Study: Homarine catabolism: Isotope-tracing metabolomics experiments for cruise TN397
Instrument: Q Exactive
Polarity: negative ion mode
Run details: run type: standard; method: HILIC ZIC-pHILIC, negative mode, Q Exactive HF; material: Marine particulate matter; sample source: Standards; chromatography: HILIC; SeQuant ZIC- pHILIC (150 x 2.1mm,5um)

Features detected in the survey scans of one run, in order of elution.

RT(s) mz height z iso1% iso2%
596 188.0934 4.2e4 - - -
597 154.9467 4.2e5 - - -
597 61.0269 8.3e4 - - -
599 90.0087 2.4e5 - - -
599 144.0560 1.8e5 - - -
599 108.0557 1.4e5 - - -
599 150.0302 7.3e4 - - -
599 84.0274 7.3e4 - - -
599 210.0784 6.6e4 - - -
599 188.0575 5.8e4 - - -
599 174.0779 5.6e4 - - -
599 191.0934 5.6e4 - - -
599 174.0668 5.4e4 - - -
599 158.0465 5.2e4 - - -
599 203.0934 5.1e4 - - -
600 136.0508 4.3e5 - - -
600 107.0434 3.7e5 - - -
600 66.0085 3.2e5 - - -
600 122.0350 3.0e5 - - -
600 159.0670 2.5e5 - - -
600 186.0781 2.3e5 - - -
600 108.0193 2.2e5 - - -
600 162.0667 1.9e5 - - -
600 121.0398 1.7e5 - - -
600 149.0462 1.5e5 - - -
600 198.0783 1.3e5 - - -
600 161.0460 1.0e5 - - -
600 184.0623 9.2e4 - - -
600 138.0301 9.2e4 - - -
600 140.0458 6.8e4 - - -
600 200.0939 5.5e4 - - -
600 204.0889 5.1e4 - - -
600 79.0290 4.6e4 - - -
600 242.1043 4.4e4 - - -
600 191.0568 4.1e4 - - -
600 123.0303 3.7e4 - - -
600 115.0503 3.7e4 - - -
601 94.0401 6.1e4 - - -
601 112.0506 4.2e4 - - -
602 174.9542 1.4e5 - - -
602 232.9247 1.1e5 - - -
602 115.0292 3.8e4 - - -
603 61.0012 4.3e5 - - -
603 212.9376 5.2e4 - - -
603 90.9703 3.9e5 - - -
603 173.9570 1.7e5 - - -
603 140.9648 6.5e4 - - -
604 148.9611 4.7e4 - - -
604 94.9307 4.3e4 - - -
605 107.0371 5.9e4 - - -
607 61.0269 8.5e4 - - -
607 287.0777 7.2e4 - - -
607 195.9055 3.8e4 - - -
608 138.0188 7.5e4 - - -
608 116.0344 4.4e4 - - -
610 101.0598 2.3e5 - - -
610 80.0107 6.8e4 - - -
610 171.1384 4.7e4 - - -
610 227.0810 3.8e4 - - -
611 182.0430 7.3e4 - - -
611 158.0716 7.1e4 - - -
611 185.0828 6.3e4 - - -
611 191.0933 5.3e4 - - -
611 228.0889 4.6e4 - - -
611 115.0058 3.8e4 - - -
612 116.0708 4.1e5 - - -
612 266.0522 2.1e5 - - -
612 225.0380 1.3e5 - - -
612 205.0722 5.3e4 - - -
613 407.1202 2.0e5 - - -
613 377.0220 9.7e4 - - -
613 334.0274 9.1e4 - - -
613 200.0413 8.2e4 - - -
613 108.0312 7.4e4 - - -
613 157.0116 5.1e4 - - -
613 302.9817 4.3e4 - - -
614 99.0078 2.2e5 - - -
614 243.0363 1.1e5 - - -
614 214.0804 9.1e4 - - -
614 114.0550 5.3e4 - - -
614 148.0622 4.0e4 - - -
615 94.0337 1.2e5 - - -
615 217.0719 1.2e5 - - -
616 61.1151 2.8e5 - - -
616 61.0359 1.1e5 - - -
617 189.0766 4.1e5 - - -
617 76.9869 3.0e5 - - -
617 164.0459 7.5e4 - - -
617 100.0030 6.2e4 - - -
618 158.0303 4.5e4 - - -
619 222.0983 1.4e5 - - -
619 140.9648 5.0e4 - - -
620 292.0169 1.0e5 - - -
620 158.0718 5.7e4 - - -
620 188.0936 4.2e4 - - -
621 206.1032 4.6e4 - - -
623 61.0015 2.9e5 - - -
623 201.0775 6.8e4 - - -
623 137.0460 5.8e4 - - -
623 178.0619 4.9e4 - - -
623 204.0889 4.7e4 - - -
623 115.0144 4.5e4 - - -
623 79.0290 4.3e4 - - -
623 148.0509 4.0e5 - - -
623 105.0448 3.8e5 - - -
623 66.0085 2.8e5 - - -
623 84.0192 1.1e5 - - -
623 144.1022 1.0e5 - - -
623 214.0817 9.4e4 - - -
623 94.0036 7.2e4 - - -
623 239.1063 4.0e4 - - -
625 147.0295 3.8e4 - - -
626 171.1385 3.8e4 - - -
626 199.0735 3.7e4 - - -
627 61.0097 6.0e4 - - -
629 208.9344 1.1e5 - - -
630 85.0396 4.3e4 - - -
631 105.0448 3.4e5 - - -
631 140.0709 4.4e4 - - -
632 250.0936 2.5e5 - - -
632 97.0033 1.4e5 - - -
632 151.0618 5.1e4 - - -
633 114.0299 1.1e5 - - -
633 213.0741 1.1e5 - - -
633 117.0911 3.9e4 - - -
634 122.0350 3.2e5 - - -
634 183.0672 6.9e4 - - -
634 174.0779 6.4e4 - - -
634 94.0400 5.9e4 - - -
634 191.0570 5.8e4 - - -
634 225.0893 5.7e4 - - -
634 156.0561 5.6e4 - - -
634 191.0935 5.4e4 - - -
634 61.0431 4.9e4 - - -
634 158.0717 4.9e4 - - -
634 134.0463 4.7e4 - - -
634 204.0888 4.5e4 - - -
634 188.0937 4.5e4 - - -
634 115.0292 4.4e4 - - -
634 99.0554 4.3e4 - - -
634 200.0575 4.0e4 - - -
634 188.0573 3.9e4 - - -
635 90.9703 4.8e5 - - -
635 116.9276 4.1e5 - - -
635 197.0165 5.8e4 - - -
635 107.0372 5.1e4 - - -
635 99.0441 4.1e4 - - -
637 174.9543 1.2e5 - - -
637 155.9463 6.6e4 - - -
637 112.0143 5.6e4 - - -
638 92.0495 1.1e5 - - -
639 96.9838 1.1e5 - - -
640 154.9467 4.5e5 - - -
640 89.0233 2.8e5 - - -
640 157.0116 5.2e4 - - -
640 93.0197 4.2e4 - - -
640 85.0397 4.1e4 - - -
641 232.9248 9.4e4 - - -
641 61.0268 8.2e4 - - -
642 84.0273 4.9e4 - - -
642 133.9843 3.7e4 - - -
644 194.0419 5.6e4 - - -
644 93.0003 3.7e4 - - -
645 93.0448 8.1e4 - - -
645 178.0617 5.7e4 - - -
645 151.0618 4.7e4 - - -
645 239.1402 4.4e4 - - -
645 84.0444 3.9e4 - - -
645 122.0350 2.6e5 - - -
645 235.9537 9.2e4 - - -
646 98.0237 2.7e5 - - -
646 68.0243 4.5e4 - - -
646 122.0714 4.3e4 - - -
647 61.0175 3.8e5 - - -
647 73.0158 6.1e4 - - -
647 115.0504 4.4e4 - - -
648 328.0281 4.3e4 - - -
649 258.0475 9.0e4 - - -
649 240.0490 6.1e4 - - -
649 61.0097 4.5e4 - - -
649 152.9705 4.0e4 - - -
650 218.0670 3.8e5 1 13 -
650 194.9056 1.9e5 - - -
650 77.9685 7.2e4 - - -
651 310.0901 5.7e4 - - -
652 122.0350 2.7e5 - - -
652 310.9028 4.6e4 - - -
653 105.0448 4.1e5 - - -
653 174.0780 4.7e4 - - -
653 166.0617 3.8e4 - - -
654 61.0015 3.0e5 - - -
654 61.0036 8.3e4 - - -
654 174.0668 4.7e4 - - -
654 188.0575 4.0e4 - - -
654 94.0400 3.7e4 - - -
655 143.5556 1.5e5 - - -
656 117.9278 6.3e4 - - -
656 310.1025 4.6e4 - - -
657 115.0027 2.5e5 - - -
657 102.0267 2.0e5 - - -
657 216.0891 6.2e4 - - -
657 107.0371 5.7e4 - - -
657 156.9432 4.9e4 - - -
658 61.0359 1.0e5 - - -
658 61.0368 4.9e4 - - -
660 122.0349 2.3e5 - - -
661 61.0270 6.7e4 - - -
661 148.0621 5.5e4 - - -
661 103.0276 4.5e4 - - -
661 159.0304 4.3e4 - - -
662 201.0402 4.9e4 - - -
663 173.9570 2.0e5 - - -
663 95.9751 1.8e5 - - -
663 143.0706 1.0e5 - - -
664 171.1384 3.9e4 - - -
665 61.0271 9.1e4 - - -
665 204.0888 4.4e4 - - -
665 151.0618 4.0e4 - - -
665 158.0717 4.0e4 - - -
666 117.0912 4.1e4 - - -
667 113.0347 1.7e5 - - -
667 172.0624 1.5e5 - - -
667 121.0398 1.5e5 - - -
667 135.0668 1.4e5 - - -
667 139.0505 1.2e5 - - -
667 133.0399 1.1e5 - - -
667 200.0940 9.7e4 - - -
667 108.0387 8.0e4 - - -
667 166.0617 7.5e4 - - -
667 158.0466 6.5e4 - - -
667 178.0617 6.3e4 - - -
667 188.0574 6.0e4 - - -
667 125.0711 5.8e4 - - -
667 117.0449 5.3e4 - - -
667 191.0934 5.1e4 - - -
667 94.0036 4.7e4 - - -
667 191.0571 4.6e4 - - -
667 157.0115 4.5e4 - - -
667 185.0412 3.9e4 - - -
667 88.0394 1.7e5 - - -
668 127.0504 1.1e5 - - -
668 155.0344 1.0e5 - - -
668 201.0780 5.0e4 - - -
668 231.0877 4.6e4 - - -
668 142.0403 4.2e4 - - -
668 94.0400 4.1e4 - - -
668 203.0935 3.7e4 - - -
669 111.0442 1.1e5 - - -
669 347.0114 1.0e5 - - -
669 61.0037 9.2e4 - - -
669 137.0461 6.4e4 - - -
669 84.0273 5.3e4 - - -
669 213.0255 5.2e4 - - -
670 137.0236 2.0e5 - - -
670 168.0147 6.5e4 - - -
672 146.0644 6.1e4 - - -
672 61.0431 5.0e4 - - -
672 195.9056 3.7e4 - - -
673 122.0350 2.7e5 - - -
673 116.0344 4.7e4 - - -
673 225.0892 4.6e4 - - -
674 183.0673 5.6e4 - - -
674 95.0604 4.5e4 - - -
677 94.0036 5.7e4 - - -
677 210.0785 4.3e4 - - -
677 93.0276 4.0e4 - - -
677 126.0300 3.9e4 - - -
678 165.0188 2.1e5 - - -
678 97.0648 1.3e5 - - -
678 228.0698 4.2e4 - - -
679 94.9629 3.7e4 - - -
680 61.9982 1.3e5 - - -
680 91.0390 5.5e4 - - -
681 122.0350 2.2e5 - - -
681 185.0453 1.4e5 - - -
681 141.0549 9.6e4 - - -
681 310.9026 6.4e4 - - -
681 122.0715 4.6e4 - - -
681 117.0449 4.1e4 - - -
682 168.0495 4.8e4 - - -
682 121.0591 4.7e4 - - -
683 96.9764 4.1e5 - - -
684 115.0391 1.8e5 - - -
685 118.0500 5.0e4 - - -
686 78.9657 6.4e4 - - -
687 171.1385 4.9e4 - - -
688 122.0350 3.0e5 - - -
688 144.0560 1.5e5 - - -
688 107.0372 5.8e4 - - -
688 91.0390 5.2e4 - - -
688 225.0893 4.7e4 - - -
688 146.0546 4.5e4 - - -
689 61.0269 8.4e4 - - -
690 61.0431 5.9e4 - - -
691 191.0935 4.2e4 - - -
691 174.9617 4.0e4 - - -
691 112.0143 4.0e4 - - -
693 104.0343 4.0e5 - - -
693 156.9430 4.0e4 - - -
694 151.0618 4.9e4 - - -
694 157.0115 4.8e4 - - -
695 130.0613 4.5e5 - - -
695 61.0038 7.3e4 - - -
695 226.0487 4.4e4 - - -
696 197.0217 1.8e5 - - -
696 256.0958 1.5e5 - - -
696 61.0363 9.1e4 - - -
697 78.9579 1.4e5 - - -
697 170.0416 7.7e4 - - -
697 91.0390 4.5e4 - - -
700 156.0561 6.2e4 - - -
700 99.0554 5.7e4 - - -
700 94.0399 5.6e4 - - -
700 199.0620 4.0e4 - - -
701 122.0350 3.3e5 - - -
701 210.0784 8.7e4 - - -
701 158.0466 6.7e4 - - -
701 185.0828 6.5e4 - - -
701 144.0145 6.2e4 - - -
701 117.0449 4.5e4 - - -
701 169.0515 4.3e4 - - -
701 196.0625 3.9e4 - - -
702 164.0824 6.8e4 - - -
702 228.0888 6.1e4 - - -
702 243.0998 4.1e4 - - -
702 176.0257 1.0e5 - - -
702 213.0890 4.9e4 - - -
702 188.0938 3.7e4 - - -
703 245.0869 1.5e5 - - -
703 263.0978 5.8e4 - - -
703 383.0441 5.2e4 - - -
705 61.0011 3.9e5 - - -
705 221.9995 7.2e4 - - -
705 204.0888 4.2e4 - - -
706 120.0558 4.8e5 - - -
706 66.0085 2.7e5 - - -
706 186.0781 2.0e5 - - -
706 135.0668 9.5e4 - - -
706 160.0622 8.8e4 - - -
706 165.0776 8.7e4 - - -
706 355.0560 5.4e4 - - -
706 151.0506 4.2e4 - - -
706 179.0571 3.9e4 - - -
706 176.0825 3.8e4 - - -
707 353.0601 4.2e5 - - -
707 343.0640 1.1e5 - - -
707 151.0618 5.9e4 - - -
707 158.0717 5.7e4 - - -
707 132.0194 4.9e4 - - -
707 203.0935 4.2e4 - - -
707 256.2365 3.9e4 - - -
709 122.0715 4.3e4 - - -
710 206.9522 5.2e4 - - -
711 157.0115 5.9e4 - - -
711 79.0290 5.0e4 - - -
712 61.0359 1.2e5 - - -
712 156.0560 7.3e4 - - -
712 82.9599 7.3e4 - - -
713 112.0143 6.5e4 - - -
713 172.9764 5.8e4 - - -
713 310.9023 4.0e4 - - -
714 136.0508 4.8e5 - - -
714 66.0085 3.1e5 - - -
714 121.0398 1.9e5 - - -
714 173.0826 1.6e5 - - -
714 161.0462 1.2e5 - - -
714 110.0238 6.6e4 - - -
714 237.0894 5.0e4 - - -
714 84.0444 4.2e4 - - -
714 122.0350 4.8e5 - - -
714 110.0350 4.3e5 - - -
714 150.0666 3.9e5 - - -
714 90.0087 3.3e5 - - -
714 65.9974 3.3e5 - - -
714 76.9869 3.3e5 - - -
714 116.0244 1.4e5 - - -
714 198.0783 1.3e5 - - -
714 138.0301 1.1e5 - - -
714 161.0827 1.0e5 - - -
714 123.0191 9.0e4 - - -
714 201.0779 8.7e4 - - -
714 92.0325 7.9e4 - - -
714 146.0545 7.0e4 - - -
714 142.0403 7.0e4 - - -
714 115.0292 6.7e4 - - -
714 116.0344 6.2e4 - - -
714 115.0139 5.9e4 - - -
714 169.0514 5.4e4 - - -
714 93.0448 4.5e4 - - -
714 85.0397 4.3e4 - - -
714 162.0303 3.9e4 - - -
714 135.0192 3.8e4 - - -
715 134.9597 1.8e5 - - -
715 210.0593 9.8e4 - - -
715 61.0270 9.4e4 - - -
715 61.0051 7.3e4 - - -
715 212.9377 3.7e4 - - -
716 96.0446 4.0e4 - - -
718 190.9745 6.5e4 - - -
718 117.0449 4.9e4 - - -
